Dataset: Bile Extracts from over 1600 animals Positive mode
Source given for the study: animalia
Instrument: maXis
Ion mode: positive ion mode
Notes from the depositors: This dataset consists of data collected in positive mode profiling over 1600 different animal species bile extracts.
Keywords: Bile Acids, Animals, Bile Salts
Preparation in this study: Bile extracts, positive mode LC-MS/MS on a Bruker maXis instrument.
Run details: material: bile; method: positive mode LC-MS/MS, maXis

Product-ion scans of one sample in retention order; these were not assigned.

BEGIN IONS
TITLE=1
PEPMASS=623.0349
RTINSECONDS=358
287.9488 8
289.9402 8
331.9522 19
351.9576 8
393.9721 22
413.9782 18
415.9756 14
455.9864 18
475.9915 23
477.9878 43
540.0064 100
541.0110 10
558.0181 27
623.0322 94
END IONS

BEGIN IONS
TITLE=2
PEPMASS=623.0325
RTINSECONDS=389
289.9407 11
331.9526 13
333.9477 8
351.9558 12
393.9754 28
413.9751 15
415.9722 14
455.9877 19
475.9891 22
477.9915 45
540.0058 100
541.0115 13
558.0195 32
623.0345 98
END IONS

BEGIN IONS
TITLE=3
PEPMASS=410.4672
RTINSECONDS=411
95.0858 4
109.1107 4
142.1653 12
170.9686 4
184.0733 14
226.2560 32
264.2470 4
264.2796 4
310.3490 8
312.3633 28
313.3694 4
314.3728 4
410.4688 100
END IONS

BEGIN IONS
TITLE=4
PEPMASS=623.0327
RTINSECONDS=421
331.9524 12
351.9661 9
373.9637 9
393.9724 27
395.9716 9
413.9744 15
415.9726 18
455.9863 19
475.9947 22
477.9880 39
540.0048 100
541.0074 14
558.0192 37
623.0336 95
END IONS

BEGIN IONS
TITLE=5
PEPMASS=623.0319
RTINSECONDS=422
289.9421 10
331.9574 12
351.9604 7
393.9705 29
413.9695 12
415.9723 16
455.9816 20
457.9894 9
475.9870 14
477.9906 39
540.0049 100
541.0020 11
558.0151 25
623.0275 88
END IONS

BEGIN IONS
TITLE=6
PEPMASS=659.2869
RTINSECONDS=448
121.0219 4
184.0725 6
640.2847 5
659.2920 100
END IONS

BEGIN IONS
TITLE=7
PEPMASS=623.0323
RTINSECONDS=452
289.9438 9
331.9614 15
353.9514 8
393.9679 27
395.9658 11
413.9768 21
415.9748 21
455.9882 22
475.9993 33
477.9916 44
540.0067 100
541.0198 15
558.0188 38
623.0329 93
END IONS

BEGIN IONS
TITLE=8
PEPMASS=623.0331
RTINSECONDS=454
289.9435 11
331.9530 18
351.9553 13
353.9551 10
393.9714 30
413.9799 23
415.9570 14
455.9890 29
475.9967 28
477.9901 52
540.0084 97
541.0094 13
558.0170 41
623.0308 100
END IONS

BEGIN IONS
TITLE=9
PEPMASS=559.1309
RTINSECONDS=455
158.9636 4
198.9878 4
218.9232 4
360.0492 4
559.1288 100
END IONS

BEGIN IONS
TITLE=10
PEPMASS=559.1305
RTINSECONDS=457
123.1207 2
158.9637 2
163.0013 2
225.0444 4
227.0462 4
299.0666 2
357.0660 2
559.1263 100
END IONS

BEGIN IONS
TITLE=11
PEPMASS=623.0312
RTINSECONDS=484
289.9441 10
329.9563 11
393.9657 20
413.9742 15
415.9670 12
455.9867 21
457.9804 11
475.9526 12
475.9977 30
477.9910 39
540.0098 100
541.0068 13
558.0144 27
623.0301 71
END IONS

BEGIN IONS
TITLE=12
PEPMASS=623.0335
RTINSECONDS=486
289.9437 9
331.9511 14
351.9591 13
353.9611 10
393.9689 25
413.9673 18
415.9710 21
455.9779 18
475.9894 25
477.9904 48
540.0073 100
540.9977 10
558.0156 35
623.0281 94
END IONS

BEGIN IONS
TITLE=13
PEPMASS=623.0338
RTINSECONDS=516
289.9511 11
329.9572 10
331.9499 11
351.9608 14
393.9668 26
413.9713 11
415.9740 19
455.9865 18
475.9960 17
477.9849 36
540.0038 100
541.0027 11
558.0121 28
623.0313 75
END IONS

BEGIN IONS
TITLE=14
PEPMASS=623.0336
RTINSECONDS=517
269.9424 11
287.9486 10
290.9268 9
331.9574 19
393.9687 25
413.9718 21
415.9718 21
455.9877 19
475.9909 30
477.9934 54
540.0079 100
540.9945 9
558.0143 33
623.0289 81
END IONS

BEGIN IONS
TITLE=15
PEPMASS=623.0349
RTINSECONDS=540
226.9533 15
289.9478 14
331.9594 13
393.9734 24
413.9659 17
415.9690 19
455.9848 24
475.9789 18
477.9814 26
539.9471 13
540.0093 84
540.9795 14
558.0194 29
623.0361 100
END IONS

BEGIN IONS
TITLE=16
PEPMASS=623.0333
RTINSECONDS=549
158.9643 19
216.9243 39
218.9206 13
226.9571 27
311.9503 15
331.9572 15
393.9737 23
413.9711 13
455.9957 36
475.9804 38
477.9909 58
540.0045 100
558.0149 41
623.0309 94
END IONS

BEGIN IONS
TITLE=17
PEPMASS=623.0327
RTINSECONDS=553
158.9682 16
216.9240 45
226.9509 24
309.9406 18
329.9364 16
331.9522 43
393.9729 22
413.9766 29
455.9878 20
475.9874 24
477.9874 52
540.0039 100
558.0270 50
623.0386 84
END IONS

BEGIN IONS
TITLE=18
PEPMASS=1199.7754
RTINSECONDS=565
226.9338 7
282.9412 4
488.8747 5
500.2365 3
556.8506 5
587.5015 4
935.4363 4
1195.2129 4
1196.2195 11
1197.1139 5
1197.2194 5
1197.7383 5
1198.2095 10
1199.7865 100
END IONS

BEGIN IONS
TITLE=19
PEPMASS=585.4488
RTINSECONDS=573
120.9907 5
157.9868 5
158.9646 15
184.8954 7
216.9209 6
226.9503 13
243.9457 5
320.8607 6
352.8624 4
585.4554 100
END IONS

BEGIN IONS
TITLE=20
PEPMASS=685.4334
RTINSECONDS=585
685.4331 100
END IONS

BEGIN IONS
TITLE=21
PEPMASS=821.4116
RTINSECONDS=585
158.9691 2
226.9503 4
685.2925 7
685.4334 100
686.2781 3
686.4395 39
687.4360 11
688.4224 3
703.4372 3
727.4844 2
END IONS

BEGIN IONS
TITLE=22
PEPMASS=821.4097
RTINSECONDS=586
158.9705 5
226.9503 9
270.9651 2
406.9576 2
685.2574 3
685.4376 100
686.4402 51
687.3598 4
687.4521 11
728.4740 2
END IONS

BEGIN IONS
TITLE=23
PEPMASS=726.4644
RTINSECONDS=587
685.4359 100
686.4389 44
687.4438 10
END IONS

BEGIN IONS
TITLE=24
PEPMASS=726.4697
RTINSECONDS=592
158.9689 3
216.9297 2
685.4367 100
686.4418 40
687.3544 2
687.4388 10
END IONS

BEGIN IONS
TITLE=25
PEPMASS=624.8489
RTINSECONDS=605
158.9662 23
216.9226 39
218.9245 8
226.9538 24
247.9341 6
415.9835 6
475.9928 6
478.0006 11
540.0075 20
558.0187 10
621.8765 8
622.0267 100
622.9841 6
623.0444 26
END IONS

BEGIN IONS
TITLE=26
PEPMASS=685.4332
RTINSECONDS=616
135.0060 6
207.0362 5
216.9228 9
226.9559 15
244.9130 5
301.0712 5
359.0154 6
428.9090 5
685.4362 100
END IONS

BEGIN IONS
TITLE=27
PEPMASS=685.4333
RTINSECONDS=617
158.9695 6
162.0497 5
200.9534 5
216.9254 19
217.0872 5
226.9568 14
258.1880 5
286.0466 5
288.1631 5
462.8778 5
617.5117 13
682.6935 5
683.4963 5
685.4332 100
END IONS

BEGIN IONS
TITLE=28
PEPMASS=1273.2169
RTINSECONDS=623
167.0609 6
226.9482 9
294.9478 8
301.9165 5
359.0374 5
566.8652 6
573.9507 5
879.0038 5
903.7424 8
1211.2786 8
1270.9382 5
1270.9921 9
1271.2161 92
1273.2114 100
END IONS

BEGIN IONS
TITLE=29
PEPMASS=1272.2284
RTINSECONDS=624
100.1189 4
226.9383 7
226.9637 5
239.0885 8
350.9756 5
903.7325 5
1270.2578 6
1272.2216 100
END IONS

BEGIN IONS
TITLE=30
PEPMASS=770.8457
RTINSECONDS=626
158.9661 26
159.9737 5
162.0512 6
184.8905 5
226.8910 10
226.9527 100
227.9478 6
292.9322 5
294.9433 24
298.0249 5
362.8403 6
362.8838 5
362.9235 13
430.9127 5
END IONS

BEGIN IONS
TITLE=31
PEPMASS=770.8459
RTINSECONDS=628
158.9653 30
226.8748 5
226.9529 100
294.9385 19
362.9258 21
498.8917 7
END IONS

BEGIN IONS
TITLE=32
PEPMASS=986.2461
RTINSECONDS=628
167.0556 12
239.0855 8
240.0937 7
299.0500 10
299.0683 11
300.0627 19
301.0604 8
355.0681 14
356.0748 13
359.0271 19
361.0279 13
430.0938 9
431.0827 11
986.2351 100
END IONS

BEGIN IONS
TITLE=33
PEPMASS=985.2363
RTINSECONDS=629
167.0564 26
239.0972 39
240.0989 10
241.0990 10
299.0631 35
300.0631 17
301.0565 15
355.0687 24
356.0627 11
359.0287 23
429.0921 16
430.0887 12
431.0880 10
985.2426 100
END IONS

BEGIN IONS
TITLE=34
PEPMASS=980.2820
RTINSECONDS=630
167.0569 38
225.0437 54
239.0937 89
295.1038 21
299.0586 100
300.0651 36
355.0639 67
356.0681 30
359.0298 51
360.0300 22
373.0863 18
429.0829 57
431.0881 18
503.0949 30
END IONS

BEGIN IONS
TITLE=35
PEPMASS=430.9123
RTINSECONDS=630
158.9694 100
159.9724 6
160.9765 6
226.9538 22
294.9444 13
425.9454 5
429.3083 8
END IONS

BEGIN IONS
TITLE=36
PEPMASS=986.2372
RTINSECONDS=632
167.0592 6
225.0449 8
239.0965 10
240.0967 7
299.0649 13
300.0657 6
301.0580 9
355.0661 4
356.0730 7
359.0280 6
360.0287 6
361.0249 5
430.0853 6
986.2407 100
END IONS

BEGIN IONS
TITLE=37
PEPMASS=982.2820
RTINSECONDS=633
167.0578 36
225.0420 38
239.0954 78
240.0928 20
299.0620 100
300.0666 19
301.0605 18
355.0700 65
356.0663 25
359.0255 54
360.0298 21
415.0394 20
429.0848 43
431.0781 19
END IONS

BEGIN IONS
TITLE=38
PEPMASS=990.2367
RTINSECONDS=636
226.9540 7
985.2015 4
985.2447 6
986.0577 4
986.2318 57
986.9363 2
986.9898 4
987.2369 100
988.2355 77
990.2246 17
END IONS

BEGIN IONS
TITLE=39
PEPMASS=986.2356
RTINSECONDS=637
167.0591 5
225.0440 5
226.9560 4
239.0968 10
240.0984 4
299.0624 10
301.0589 5
355.0702 6
356.0690 7
357.0710 4
359.0258 6
360.0236 5
361.0258 6
986.2395 100
END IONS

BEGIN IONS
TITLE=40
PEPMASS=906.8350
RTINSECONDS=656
100.0534 5
158.9699 28
200.9518 6
226.9547 100
227.9464 7
242.9705 6
272.0215 5
294.9363 14
358.9829 6
362.9270 14
430.9074 12
498.9101 6
903.7337 6
904.7494 6
END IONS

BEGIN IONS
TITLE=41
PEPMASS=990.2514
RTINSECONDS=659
158.9713 9
200.9526 5
226.9493 14
294.9376 5
430.8768 11
430.9229 8
985.2386 8
986.0862 6
986.2475 53
987.1051 18
987.2247 100
988.1032 9
988.2333 62
990.2402 21
END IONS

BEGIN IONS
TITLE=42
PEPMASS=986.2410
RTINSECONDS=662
167.0616 13
225.0386 9
226.9491 8
239.0966 21
240.0981 12
295.1006 7
299.0652 25
301.0613 7
355.0739 10
358.0666 8
359.0352 15
360.0282 10
361.0306 8
986.2427 100
END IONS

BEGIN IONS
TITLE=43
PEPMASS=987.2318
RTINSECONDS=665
226.9518 14
239.0499 4
239.0888 11
299.0615 12
301.0526 6
355.0644 7
360.0197 5
361.0177 5
362.9006 4
416.0416 6
430.0935 7
984.9881 6
985.2373 100
987.2383 86
END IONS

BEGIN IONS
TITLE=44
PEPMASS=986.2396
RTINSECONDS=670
225.0457 17
226.9523 11
239.1002 23
299.0619 24
300.0681 17
301.0394 10
301.0720 11
302.0626 13
357.0656 23
359.0316 12
360.0272 15
362.9296 11
429.0746 14
986.2365 100
END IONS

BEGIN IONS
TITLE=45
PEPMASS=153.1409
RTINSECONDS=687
96.0663 5
125.1066 6
153.1393 100
END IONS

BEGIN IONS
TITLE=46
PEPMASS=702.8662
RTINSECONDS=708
158.9316 3
158.9676 38
167.0580 5
226.9542 100
227.9616 4
228.9604 3
294.9394 14
344.9378 3
360.9545 4
362.9202 8
END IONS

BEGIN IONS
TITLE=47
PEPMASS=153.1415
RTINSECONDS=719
96.0567 6
96.0843 14
111.0885 7
125.1084 13
153.1425 100
END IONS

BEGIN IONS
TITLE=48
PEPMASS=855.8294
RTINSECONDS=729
158.9634 18
200.9449 8
216.9279 7
226.9517 100
227.9536 11
242.9455 6
243.9337 29
294.9391 13
311.9096 12
362.9306 15
378.9100 7
379.8946 6
430.9015 9
447.8940 9
END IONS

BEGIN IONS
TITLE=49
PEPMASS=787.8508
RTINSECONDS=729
158.9651 35
175.9487 15
184.0754 41
200.9472 22
226.9517 100
227.9518 7
243.9409 34
244.9468 7
268.9327 6
294.9419 11
311.9288 10
362.9344 10
447.8963 7
462.8611 6
END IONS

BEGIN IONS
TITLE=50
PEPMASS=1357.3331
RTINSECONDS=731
158.9583 13
226.9104 8
226.9518 64
362.9153 9
430.8489 8
430.9024 11
566.8858 4
608.8761 8
812.8157 5
1155.1744 4
1220.7394 5
1355.0490 5
1355.3442 64
1357.3407 100
END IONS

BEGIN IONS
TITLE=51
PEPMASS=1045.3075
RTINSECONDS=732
158.9634 15
226.9532 100
294.9356 9
362.8774 9
362.9226 41
430.9107 44
431.8994 6
498.8958 23
566.8891 15
634.8293 5
634.8824 8
635.8792 5
702.8641 7
770.8632 5
END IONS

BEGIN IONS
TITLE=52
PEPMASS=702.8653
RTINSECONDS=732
158.9661 21
226.9529 100
227.9574 3
294.9382 4
362.9251 11
430.9132 5
END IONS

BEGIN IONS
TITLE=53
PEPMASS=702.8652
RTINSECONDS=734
158.9678 20
226.9526 100
227.9548 4
294.9359 4
362.9264 13
430.9128 5
END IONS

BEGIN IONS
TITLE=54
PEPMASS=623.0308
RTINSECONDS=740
331.9590 16
333.9488 11
351.9518 13
353.9471 11
393.9744 25
415.9558 18
455.9874 32
475.9945 36
477.9930 45
540.0056 100
541.0096 13
557.9926 18
558.0290 24
623.0344 97
END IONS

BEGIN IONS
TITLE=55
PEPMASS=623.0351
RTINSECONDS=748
289.9434 10
331.9534 12
351.9600 9
393.9726 25
413.9758 16
415.9771 16
455.9857 16
457.9790 10
475.9948 20
477.9881 40
540.0078 100
541.0098 11
558.0179 28
623.0324 89
END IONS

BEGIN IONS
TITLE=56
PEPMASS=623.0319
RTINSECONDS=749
289.9420 8
331.9541 10
351.9596 7
393.9707 21
413.9746 15
415.9738 13
455.9897 23
457.9804 7
475.9989 20
477.9884 34
540.0046 100
541.0054 14
558.0168 34
623.0333 81
END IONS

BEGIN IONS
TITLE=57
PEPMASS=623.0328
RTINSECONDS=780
289.9446 7
331.9544 14
351.9604 10
393.9698 29
413.9740 19
415.9709 12
455.9897 19
457.9837 8
475.9915 23
477.9888 42
540.0057 100
541.0081 13
558.0146 33
623.0332 89
END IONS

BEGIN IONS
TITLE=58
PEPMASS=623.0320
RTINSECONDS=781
289.9485 8
331.9508 12
351.9620 13
393.9715 20
413.9752 16
415.9738 13
455.9871 24
457.9857 9
475.9962 26
477.9885 43
540.0052 100
541.0090 14
558.0176 37
623.0333 92
END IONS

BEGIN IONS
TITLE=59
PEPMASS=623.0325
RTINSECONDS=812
331.9549 12
351.9608 11
393.9711 21
413.9749 16
415.9713 15
455.9851 19
475.9939 24
477.9893 41
478.9875 5
540.0059 100
541.0083 11
558.0186 34
559.0173 5
623.0319 91
END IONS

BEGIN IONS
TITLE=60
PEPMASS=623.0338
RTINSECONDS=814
287.9485 7
289.9450 8
331.9543 14
351.9599 10
393.9703 30
413.9755 19
415.9716 13
455.9834 19
475.9934 25
477.9883 41
540.0062 100
541.0040 11
558.0168 32
623.0322 95
END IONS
